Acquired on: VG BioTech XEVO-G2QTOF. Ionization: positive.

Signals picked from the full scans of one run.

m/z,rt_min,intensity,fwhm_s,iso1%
97.969,0.06,9.6e1,3,-
97.968,0.29,9.7e1,2,-
141.957,0.30,5.5e1,4,-
97.967,0.38,8.8e1,6,-
141.962,0.42,7.1e1,4,-
97.970,0.46,6.6e1,6,-
188.093,1.56,6.4e1,3,-
332.140,1.74,2.0e2,2,-
152.068,1.74,1.3e2,3,-
314.127,1.75,8.4e1,2,-
82.065,1.96,2.0e2,6,-
136.077,2.38,1.2e2,2,-
158.118,2.52,2.9e2,2,-
117.035,2.67,1.1e2,5,-
177.054,2.68,6.9e2,4,-
89.037,2.73,2.7e1,5,-
177.054,2.91,4.7e2,5,-
135.045,3.07,4.0e2,3,-
89.039,3.11,3.0e2,3,-
163.038,3.11,2.4e3,1,-
263.146,3.33,7.0e1,7,-
122.029,3.33,5.6e1,4,-
422.204,3.37,2.0e2,5,-
606.277,3.39,1.7e3,3,-
173.095,3.39,9.4e1,6,-
608.286,3.39,2.8e2,4,-
171.082,3.39,1.3e2,5,-
404.200,3.39,1.2e2,6,-
266.162,3.41,6.2e1,3,-
137.023,3.90,1.1e2,5,-
201.058,3.90,8.7e1,4,-
303.051,3.92,3.8e3,4,15
153.017,3.93,2.2e2,4,-
753.325,4.10,2.7e3,4,42
287.055,4.19,3.1e3,3,-
121.028,4.19,1.4e2,2,-
165.020,4.19,9.6e1,3,-
153.017,4.20,2.8e2,3,-
606.275,4.57,2.3e3,3,-
169.088,4.60,6.5e2,7,-
237.125,4.60,1.4e2,8,-
302.173,4.60,3.6e1,6,-
590.277,4.61,1.1e4,5,37
265.158,4.61,2.2e3,5,-
169.083,4.61,2.0e3,6,-
171.080,4.61,2.0e3,7,-
283.167,4.61,2.0e3,5,-
422.198,4.61,2.0e3,3,-
123.079,4.61,5.2e2,3,-
415.223,4.61,4.6e2,5,-
593.273,4.61,2.0e2,5,-
175.113,4.61,1.8e2,5,-
125.060,4.61,1.7e2,5,-
433.237,4.61,1.5e2,3,-
251.139,4.61,9.3e1,5,-
147.074,4.61,7.2e1,3,-
554.260,4.63,3.2e2,7,-
209.096,4.63,1.5e2,6,-
133.101,4.86,2.4e2,4,-
95.085,4.86,1.6e2,4,-
107.089,4.86,1.0e2,4,-
109.100,4.88,7.8e2,4,-
193.157,4.88,2.7e2,4,-
122.025,4.98,1.9e2,7,-
169.086,5.00,2.7e2,8,-
737.335,5.07,1.3e3,5,-
123.076,5.19,9.4e1,2,-
169.087,5.20,3.5e2,3,-
125.095,5.20,1.7e2,7,-
123.082,5.23,1.3e2,8,-
122.027,5.24,7.3e2,4,-
265.154,5.24,5.2e1,7,-
169.086,5.46,1.4e3,6,-
123.081,5.51,1.7e2,10,-
171.101,5.71,1.0e2,3,-
157.100,5.74,1.7e2,8,-
131.086,5.74,1.3e2,3,-
170.092,5.85,1.2e2,2,-
107.083,5.86,2.6e1,11,-
123.080,5.87,2.1e2,7,-
169.086,6.22,1.8e2,4,-
551.228,6.24,1.8e2,4,-
157.100,6.50,6.3e1,2,-
169.081,6.72,7.8e1,5,-
169.085,6.90,5.2e2,4,-
266.160,6.90,8.3e1,6,-
283.174,6.94,1.8e2,4,-
497.265,7.58,8.2e1,3,-
184.074,8.52,2.7e2,36,-
520.340,9.13,1.4e2,3,-
95.086,10.88,8.0e1,3,-
149.930,11.68,1.9e2,18,-
147.931,11.70,1.7e2,3,-
147.931,11.81,2.4e2,3,-
108.903,11.99,5.6e1,3,-
147.935,12.05,1.3e2,4,-
149.929,12.05,1.2e2,13,-
147.926,12.15,7.3e1,4,-
108.903,12.18,6.3e1,9,-
147.931,12.19,1.2e2,5,-
149.933,12.26,8.8e1,3,-
149.928,12.40,1.5e2,11,-
147.933,12.40,1.5e2,8,-
147.929,12.41,1.4e2,7,-
108.906,12.42,7.4e1,7,-
106.903,12.49,7.5e1,6,-
108.902,12.52,7.4e1,8,-
141.955,13.42,8.0e1,7,-
141.960,13.56,7.9e1,6,-
97.969,13.59,1.7e2,6,-
96.963,13.63,4.5e1,2,-
141.954,13.64,6.8e1,2,-
141.963,13.69,1.4e2,3,-
141.953,13.70,9.9e1,4,-
97.968,13.79,1.8e2,6,-
141.957,13.85,1.7e2,6,-
97.967,13.85,2.0e2,4,-
141.963,13.95,4.6e1,4,-
97.972,13.96,8.8e1,3,-
97.968,14.04,2.1e2,4,-
141.962,14.06,8.5e1,3,-
97.965,14.09,6.2e1,3,-
97.973,14.13,7.5e1,4,-
141.959,14.15,1.1e2,6,-
97.969,14.19,1.1e2,4,-
97.967,14.30,1.3e2,1,-
141.960,14.53,6.0e1,3,-
97.967,14.57,1.1e2,5,-
97.969,14.65,1.0e2,3,-
141.957,14.66,9.7e1,1,-
97.970,14.71,1.1e2,1,-
97.967,14.84,1.3e2,2,-
